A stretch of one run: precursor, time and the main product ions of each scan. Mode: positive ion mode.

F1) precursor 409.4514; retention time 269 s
{"peakList": [[409.4510, 100], [149.0227, 37], [392.2881, 33], [150.0259, 18], [167.0335, 5], [280.1606, 4], [168.0368, 2], [279.1597, 2]]}

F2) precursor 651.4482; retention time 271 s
{"peakList": [[651.4504, 100], [416.2538, 29], [198.0868, 23], [219.1736, 19], [261.1115, 11], [634.4311, 9], [634.4069, 4], [634.3239, 2], [634.3724, 2], [578.2474, 2], [184.0693, 2], [373.3332, 1], [130.0231, 1]]}

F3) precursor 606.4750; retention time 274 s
{"peakList": [[606.4761, 100], [588.4678, 22], [352.2552, 15], [334.2424, 12], [570.4615, 6], [589.4788, 3], [409.3866, 3], [348.2516, 3], [366.2733, 2], [400.1591, 2], [338.2369, 1], [399.1558, 1], [400.1393, 1], [225.0637, 1], [589.4595, 1], [280.1127, 1], [604.3834, 1]]}

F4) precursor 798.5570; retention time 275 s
{"peakList": [[798.5657, 100], [391.2862, 69], [780.5560, 40], [184.0733, 12], [149.0233, 11], [279.1599, 5], [167.0327, 4], [261.1487, 3]]}

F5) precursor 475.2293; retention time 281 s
{"peakList": [[419.1659, 100], [475.2286, 75], [418.1607, 35], [363.0989, 8], [147.0210, 6]]}

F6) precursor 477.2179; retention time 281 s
{"peakList": [[417.1596, 100], [335.1772, 56], [361.0975, 40], [279.1141, 28], [271.2052, 20], [305.0347, 16], [223.0514, 15], [215.1426, 10], [477.2198, 7]]}

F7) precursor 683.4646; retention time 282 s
{"peakList": [[623.3163, 100], [622.3126, 19], [567.2509, 14], [511.1929, 10], [683.4626, 7], [510.1865, 6], [621.3146, 5], [566.2471, 4]]}

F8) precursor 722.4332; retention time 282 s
{"peakList": [[621.3111, 100], [722.4243, 86], [102.1282, 26], [509.1826, 8], [565.2458, 6]]}

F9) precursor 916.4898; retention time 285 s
{"peakList": [[621.3113, 100], [638.3382, 40], [565.2490, 11], [916.4891, 7], [509.1852, 6]]}

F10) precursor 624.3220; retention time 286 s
{"peakList": [[624.3211, 100], [512.1949, 19], [568.2574, 17], [511.1909, 11], [567.2552, 5], [455.1296, 3], [456.1360, 3], [510.1865, 3], [337.1840, 2], [280.1185, 2], [336.1805, 2], [223.0511, 2], [224.0543, 2], [281.1245, 2], [272.2111, 2], [454.1262, 2], [338.1863, 1], [225.0582, 1], [273.2147, 1], [279.1152, 1], [271.2074, 1], [335.1772, 1]]}

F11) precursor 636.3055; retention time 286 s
{"peakList": [[621.3053, 100], [619.4892, 89], [619.4575, 71], [619.3080, 61], [601.4777, 50], [352.2548, 38], [621.3241, 37], [619.2795, 34], [601.4459, 30], [565.2418, 27], [621.2689, 17], [583.3077, 16], [453.1176, 14], [509.1968, 10], [335.2404, 4]]}

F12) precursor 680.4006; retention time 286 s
{"peakList": [[621.3127, 100], [59.0631, 31], [509.1841, 22], [565.2474, 18], [678.2090, 5]]}

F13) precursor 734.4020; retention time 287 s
{"peakList": [[621.3097, 100], [114.0917, 4]]}

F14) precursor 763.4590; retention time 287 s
{"peakList": [[143.1535, 100], [763.4516, 79], [703.2982, 62], [143.1175, 23], [643.2906, 9], [721.3124, 7], [704.2784, 6], [337.2705, 5], [621.3090, 5], [338.2799, 4]]}

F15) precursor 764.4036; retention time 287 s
{"peakList": [[621.3110, 100], [663.3186, 23], [565.2489, 13], [509.1860, 10], [143.1543, 6], [704.3105, 5], [579.5358, 5]]}

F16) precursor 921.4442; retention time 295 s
{"peakList": [[643.2948, 100], [921.4492, 89], [301.1418, 28]]}

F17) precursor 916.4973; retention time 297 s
{"peakList": [[621.3109, 100], [638.3362, 48], [916.4950, 17], [279.1596, 11], [565.2485, 7]]}

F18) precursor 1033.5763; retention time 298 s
{"peakList": [[1033.5752, 100], [413.2665, 59], [643.2940, 43]]}

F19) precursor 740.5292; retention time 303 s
{"peakList": [[740.5366, 100], [282.2778, 33], [681.4696, 13], [350.3468, 10], [361.2734, 6], [722.5117, 6], [723.4119, 5], [557.4719, 3], [680.4085, 2], [557.4935, 2], [414.2662, 1]]}

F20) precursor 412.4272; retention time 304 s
{"peakList": [[412.4281, 100], [59.0622, 53], [395.3864, 20], [301.1458, 7], [88.1111, 3], [395.3510, 2], [327.0869, 2]]}

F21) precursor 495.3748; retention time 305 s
{"peakList": [[413.2670, 100], [419.3554, 12], [435.3473, 6], [301.1410, 5]]}

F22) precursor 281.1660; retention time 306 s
{"peakList": [[151.0276, 100], [150.0262, 71], [149.0220, 58], [281.1644, 24], [207.0915, 18], [206.0888, 9], [123.0322, 5]]}

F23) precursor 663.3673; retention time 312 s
{"peakList": [[663.3693, 100], [59.0630, 10], [495.2680, 3], [661.3164, 2], [646.5054, 2], [661.2620, 1], [607.3956, 1], [413.2644, 1], [551.3200, 1], [184.0764, 1], [302.1427, 1], [383.1601, 1], [586.3208, 1], [551.3564, 1]]}

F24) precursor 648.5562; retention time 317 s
{"peakList": [[391.2848, 100], [373.2743, 89], [355.2639, 71], [648.5573, 57], [337.2498, 13], [631.5193, 6], [631.5397, 5]]}

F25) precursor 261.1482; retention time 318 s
{"peakList": [[261.1480, 100], [141.0066, 100], [98.9735, 63], [243.1747, 44], [99.9739, 42], [158.9950, 35], [201.0213, 30], [126.1192, 24], [160.0003, 18], [160.0236, 18], [201.0353, 10], [159.0084, 9], [69.0682, 6]]}

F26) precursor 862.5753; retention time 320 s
{"peakList": [[844.6268, 100], [844.5988, 81], [520.5044, 67], [682.5617, 61], [804.5415, 46], [519.4981, 41], [804.6113, 28], [700.5847, 27], [803.4755, 22], [502.4982, 20], [518.5051, 20], [804.5690, 19], [777.5309, 16], [263.2582, 15], [59.0634, 14], [262.2559, 14], [724.5461, 13], [184.0753, 12], [700.5286, 12], [673.5130, 11], [723.5613, 11], [601.5133, 11]]}

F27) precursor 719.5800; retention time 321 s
{"peakList": [[184.0723, 100], [617.1810, 77], [616.1873, 20], [441.2876, 13], [441.3105, 11], [543.4863, 7], [702.4459, 6], [301.1356, 5], [618.1884, 5]]}

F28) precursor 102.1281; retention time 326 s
{"peakList": [[60.0461, 100], [102.1262, 62], [60.0827, 16]]}

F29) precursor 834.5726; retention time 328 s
{"peakList": [[834.5762, 100], [313.2744, 31], [641.5135, 11], [385.2749, 6], [311.2355, 5], [489.3070, 4], [293.2254, 3], [561.3108, 3], [623.5074, 3], [649.5179, 2]]}

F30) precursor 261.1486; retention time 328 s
{"peakList": [[98.9752, 100], [158.9976, 75], [160.0363, 70], [244.1225, 53], [139.9993, 50], [141.0014, 40], [226.1335, 38], [184.1187, 35], [99.9801, 34], [159.9976, 32], [226.1049, 25], [201.0502, 24], [159.0403, 11]]}

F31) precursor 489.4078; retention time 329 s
{"peakList": [[489.4043, 100], [59.0617, 14], [317.1043, 9], [431.3911, 5], [204.9837, 4], [377.1319, 3], [472.3260, 3], [429.3664, 3], [447.3961, 2], [429.3971, 2], [165.0916, 2], [99.0951, 1], [177.0831, 1], [151.0768, 1], [429.3799, 1]]}

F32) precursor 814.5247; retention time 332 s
{"peakList": [[756.5424, 100], [802.5395, 15], [184.0719, 11], [755.5464, 11], [806.5579, 8], [805.5610, 5]]}

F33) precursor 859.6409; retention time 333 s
{"peakList": [[413.2664, 100], [859.6425, 69], [469.3673, 17]]}

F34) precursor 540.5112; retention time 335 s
{"peakList": [[540.5071, 100], [523.4187, 46], [59.0624, 33], [262.1124, 21], [261.1129, 9], [88.1144, 8], [375.3306, 6], [89.1259, 3], [295.2286, 2]]}

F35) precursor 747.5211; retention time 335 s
{"peakList": [[301.1416, 100], [689.5545, 86], [469.3631, 72], [747.5184, 60], [575.5037, 43], [184.0712, 26], [741.5555, 15], [742.5375, 12], [693.4396, 6]]}

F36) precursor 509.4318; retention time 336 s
{"peakList": [[509.4313, 100], [59.0624, 25], [451.3897, 17], [409.3317, 12], [451.3680, 10], [119.0288, 5], [165.0918, 4], [301.1381, 4], [177.0887, 3], [251.1663, 2], [391.3284, 2], [373.2952, 2], [279.1996, 2], [265.1891, 2], [237.1523, 2], [491.4903, 2], [151.0779, 1]]}

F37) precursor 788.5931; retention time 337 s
{"peakList": [[730.5407, 100], [788.5912, 35], [184.0724, 12]]}

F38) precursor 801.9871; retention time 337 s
{"peakList": [[219.1740, 100], [784.5277, 11], [220.1771, 10], [785.5371, 7], [184.0721, 5]]}

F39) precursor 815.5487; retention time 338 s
{"peakList": [[815.5525, 100], [804.5535, 71], [757.5533, 14], [626.5226, 14], [767.4637, 10], [184.0714, 10], [803.5407, 10], [643.4710, 8], [219.1745, 7], [802.5384, 5], [805.5562, 5], [798.5336, 4], [757.5964, 3], [803.5831, 3], [632.4708, 3]]}

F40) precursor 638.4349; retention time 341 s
{"peakList": [[621.3116, 100], [638.4370, 41], [509.1903, 21], [565.2442, 13], [88.1117, 9], [453.1252, 6], [335.1827, 5]]}

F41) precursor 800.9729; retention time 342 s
{"peakList": [[219.1742, 100], [784.5286, 41], [728.4652, 9], [203.1434, 6]]}

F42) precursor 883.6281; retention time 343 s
{"peakList": [[883.6270, 100], [782.5626, 26], [781.5652, 10], [100.1119, 5], [825.5739, 4], [756.5728, 3], [184.0734, 3], [446.1678, 2], [780.5553, 2], [665.3339, 2], [693.4810, 2], [649.5356, 1], [739.5269, 1], [880.7780, 1], [757.5871, 1]]}

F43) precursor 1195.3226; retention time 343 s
{"peakList": [[1195.3245, 100], [802.5429, 60], [779.5481, 43], [780.5497, 42], [778.5403, 39], [756.5536, 37], [803.5469, 33], [757.5594, 29], [854.5768, 29], [804.5464, 25], [830.5674, 19], [832.5756, 16], [803.0357, 15], [831.5872, 14], [877.5532, 13], [826.5389, 13], [826.5117, 11], [758.5959, 10], [877.6003, 10], [184.0733, 9], [852.5545, 9], [855.5619, 9]]}

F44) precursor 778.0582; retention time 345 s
{"peakList": [[719.4647, 100], [595.4703, 77], [757.5505, 27], [573.4873, 19], [756.5521, 15], [758.5583, 12], [184.0730, 11], [146.9818, 8]]}

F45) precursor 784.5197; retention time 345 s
{"peakList": [[219.1743, 100], [184.0730, 46], [599.5048, 11], [186.0767, 9], [185.0766, 8]]}

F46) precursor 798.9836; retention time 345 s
{"peakList": [[184.0724, 100], [391.2898, 90], [779.5363, 60], [496.3404, 45], [782.5578, 37], [780.5471, 28], [757.5705, 23], [279.1671, 17], [798.9870, 14], [793.5506, 14], [149.0222, 14], [478.3239, 11], [672.3998, 9], [262.2517, 8]]}

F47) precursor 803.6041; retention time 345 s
{"peakList": [[219.1747, 100], [220.1780, 83], [786.5376, 40], [221.1810, 23], [744.4661, 16], [620.4731, 13], [730.4741, 6], [184.0731, 5]]}

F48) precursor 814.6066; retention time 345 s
{"peakList": [[756.5550, 100], [814.6042, 27], [184.0735, 11]]}

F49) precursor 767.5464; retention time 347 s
{"peakList": [[756.5540, 100], [767.5471, 64], [184.0735, 14], [719.4622, 12], [595.4692, 9], [626.5230, 6], [757.5601, 6]]}

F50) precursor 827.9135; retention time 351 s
{"peakList": [[769.4791, 100], [645.4832, 98], [807.5743, 83], [806.5711, 71], [184.0723, 47], [809.5928, 38], [808.5773, 17], [802.5375, 16], [803.5449, 7], [623.5018, 7], [768.4664, 7], [644.4703, 6], [185.0754, 5]]}

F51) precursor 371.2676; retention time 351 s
{"peakList": [[371.2645, 100], [362.2597, 31], [162.9457, 19], [264.2684, 17], [129.0524, 11], [222.0184, 9], [86.0984, 4], [118.9182, 3], [184.0701, 3], [147.0615, 3], [241.1711, 3], [123.0764, 3], [96.0838, 2], [88.1132, 2]]}

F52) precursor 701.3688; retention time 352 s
{"peakList": [[184.0737, 100], [414.3564, 7], [125.0020, 6], [343.1987, 4]]}

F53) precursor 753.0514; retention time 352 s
{"peakList": [[725.5554, 100], [703.5746, 80], [184.0719, 36], [619.4763, 20], [666.4928, 19], [542.4917, 18], [753.0566, 16], [743.4573, 15], [726.5498, 14], [727.5627, 12], [726.5842, 11], [704.5685, 7], [666.5107, 6], [597.4786, 5], [743.4908, 4]]}

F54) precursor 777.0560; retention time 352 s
{"peakList": [[725.5532, 100], [666.4865, 21], [777.0556, 20], [769.4851, 15], [645.4783, 12], [756.5413, 7], [756.5672, 7], [184.0727, 7], [542.4832, 6], [726.5647, 4]]}

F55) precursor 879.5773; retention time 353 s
{"peakList": [[879.5682, 100], [806.5672, 22], [602.5303, 12], [862.6255, 8], [821.5973, 5], [696.5121, 4], [820.5106, 4], [601.5324, 3], [807.6067, 3], [184.0708, 3], [520.5095, 3], [844.6282, 3], [602.5043, 2], [807.5781, 2], [819.4936, 2], [862.5700, 2], [682.5824, 1], [828.5415, 1], [780.5447, 1], [696.4645, 1], [820.4662, 1], [844.5813, 1]]}

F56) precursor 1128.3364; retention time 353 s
{"peakList": [[725.5576, 100], [1128.3412, 69], [828.5599, 18], [726.5723, 11], [828.5298, 9], [666.5009, 7], [769.4748, 6], [666.4683, 6], [542.4789, 5]]}

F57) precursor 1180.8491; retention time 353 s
{"peakList": [[1180.8442, 100], [725.5547, 63], [726.5648, 39], [829.5635, 33], [828.5565, 22], [703.5787, 13], [830.5604, 12], [666.4756, 8], [769.4810, 6], [828.5235, 5], [667.4808, 5], [852.5409, 4], [727.5574, 4], [770.4788, 4], [542.4902, 3], [806.5975, 3]]}

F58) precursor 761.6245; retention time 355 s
{"peakList": [[703.5769, 100], [184.0720, 22]]}

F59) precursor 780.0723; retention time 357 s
{"peakList": [[184.0730, 100], [778.5359, 9], [596.4763, 9], [756.5582, 8], [720.4678, 8], [721.4705, 5], [757.5612, 4], [597.4717, 4]]}

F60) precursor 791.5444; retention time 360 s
{"peakList": [[184.0729, 100], [733.5570, 70], [778.5410, 27], [369.3524, 24], [370.3557, 21], [404.3903, 10], [405.3892, 10], [783.5775, 8], [782.5712, 8], [608.4748, 8], [185.0766, 8], [732.4623, 7], [650.5219, 5], [719.4647, 4]]}

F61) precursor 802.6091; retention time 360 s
{"peakList": [[219.1738, 100], [744.5557, 79], [184.0729, 46], [220.1776, 43], [743.4666, 42], [619.4690, 38], [785.5312, 25], [597.4896, 4]]}

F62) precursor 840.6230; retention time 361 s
{"peakList": [[782.5735, 100], [184.0731, 11]]}

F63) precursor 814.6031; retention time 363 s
{"peakList": [[756.5563, 100], [184.0736, 36], [754.5366, 4]]}

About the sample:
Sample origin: Mus musculus
This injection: strain: C57BL/6; treatment: high-fat diet, diet reversed to control; material: plasma; time: 24 weeks of age
Data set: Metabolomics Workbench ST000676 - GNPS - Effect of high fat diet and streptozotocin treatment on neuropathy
